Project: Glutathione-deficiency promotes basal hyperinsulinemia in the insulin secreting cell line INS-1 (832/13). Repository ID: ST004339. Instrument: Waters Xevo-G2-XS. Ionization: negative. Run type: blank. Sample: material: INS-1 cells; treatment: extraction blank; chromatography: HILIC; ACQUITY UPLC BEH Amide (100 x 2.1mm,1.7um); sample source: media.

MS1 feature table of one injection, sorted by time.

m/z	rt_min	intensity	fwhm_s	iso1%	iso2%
280.101	9.13	5.6e3	3	18	-
274.879	9.14	1.1e4	3	-	-
239.017	9.15	4.6e3	3	-	-
469.151	9.15	4.2e3	15	-	-
309.101	9.16	3.9e3	92	-	-
252.924	9.16	3.3e3	3	-	-
442.141	9.17	3.8e3	49	-	-
258.918	9.18	4.7e3	3	-	-
286.914	9.19	9.8e3	5	-	-
252.921	9.19	3.2e3	2	-	-
274.879	9.20	1.2e4	2	-	-
250.980	9.20	4.2e3	6	-	-
257.960	9.22	3.4e3	17	-	-
286.910	9.24	1.0e4	3	-	-
371.104	9.24	5.2e3	51	-	-
250.984	9.24	4.6e3	3	-	-
288.908	9.24	4.3e3	5	-	-
255.880	9.24	3.2e3	16	-	-
234.914	9.27	2.9e4	4	-	-
286.914	9.27	9.7e3	3	-	-
288.911	9.28	4.3e3	7	-	-
248.973	9.28	7.6e3	33	-	-
239.017	9.29	3.9e3	3	-	-
286.910	9.31	9.9e3	4	-	-
257.960	9.31	3.4e3	6	-	-
195.906	9.32	3.9e3	66	-	-
280.101	9.33	5.7e3	4	18	-
258.918	9.34	4.8e3	4	-	-
194.905	9.35	2.1e4	65	-	-
177.902	9.36	6.1e3	75	-	-
234.917	9.37	2.9e4	19	-	-
273.889	9.37	5.4e3	31	-	-
255.880	9.37	3.2e3	13	-	-
274.879	9.40	1.4e4	11	-	-
288.908	9.40	4.5e3	3	-	-
239.017	9.40	3.9e3	2	-	-
244.961	9.41	4.8e3	38	-	-
155.946	9.42	7.3e3	65	-	-
178.982	9.42	5.4e3	60	-	-
286.914	9.42	1.0e4	6	17	-
156.943	9.42	6.0e3	67	-	-
278.930	9.44	3.3e3	8	-	-
286.910	9.46	1.0e4	6	-	-
371.104	9.47	5.2e3	19	-	-
252.924	9.47	3.4e3	20	-	-
280.105	9.48	4.7e3	11	-	-
257.960	9.48	4.1e3	16	-	-
398.118	9.49	5.3e3	14	29	-
198.990	9.49	4.8e3	67	-	-
469.158	9.51	3.3e3	4	-	-
239.014	9.51	3.8e3	8	-	-
214.913	9.53	9.1e3	59	-	-
250.980	9.53	5.0e3	26	-	-
273.889	9.53	4.5e3	3	-	-
334.938	9.54	4.3e3	46	-	-
304.927	9.54	4.0e3	48	-	-
256.958	9.55	2.3e4	4	-	-
173.956	9.55	2.1e4	59	-	-
272.883	9.55	3.7e3	50	-	-
313.930	9.55	3.4e3	60	-	-
278.927	9.55	3.2e3	2	22	-
336.898	9.55	9.6e3	48	24	-
256.962	9.56	2.2e4	22	-	-
294.884	9.56	1.3e4	64	-	-
370.868	9.56	1.3e4	37	24	-
221.031	9.56	6.7e3	58	-	-
258.922	9.56	5.9e3	52	-	-
316.927	9.56	5.1e3	48	28	-
276.879	9.56	3.2e3	3	-	-
274.879	9.56	1.6e4	9	-	-
310.901	9.56	9.6e3	44	-	-
197.994	9.56	6.6e3	66	-	-
352.858	9.56	6.0e3	39	29	-
364.890	9.56	3.2e3	51	-	-
293.890	9.57	8.6e3	44	-	-
288.908	9.58	5.0e3	9	-	-
274.879	9.62	1.2e4	7	-	-
208.933	9.66	1.5e4	62	-	-
286.910	9.66	1.1e4	8	-	-
210.931	9.66	5.8e3	69	-	-
288.908	9.66	4.8e3	3	-	-
309.173	9.68	3.3e3	13	-	-
421.226	9.68	1.3e4	12	-	-
661.383	9.69	3.4e3	14	-	-
485.221	9.69	3.2e3	11	-	-
513.309	9.70	1.5e4	10	-	-
469.283	9.71	2.9e4	10	24	8
307.194	9.71	8.7e3	10	20	-
473.282	9.71	5.7e3	12	28	-
233.923	9.71	5.4e3	3	-	-
293.178	9.71	3.9e4	10	15	-
297.152	9.71	1.7e4	15	18	7
557.335	9.71	7.6e3	12	31	-
398.233	9.71	5.4e3	10	26	-
601.362	9.71	3.9e3	12	-	-
325.513	9.72	2.1e4	6	16	3
265.146	9.72	1.1e4	11	-	-
321.210	9.72	5.2e3	11	-	-
577.125	9.72	4.2e3	11	-	-
298.154	9.72	3.2e3	15	-	-
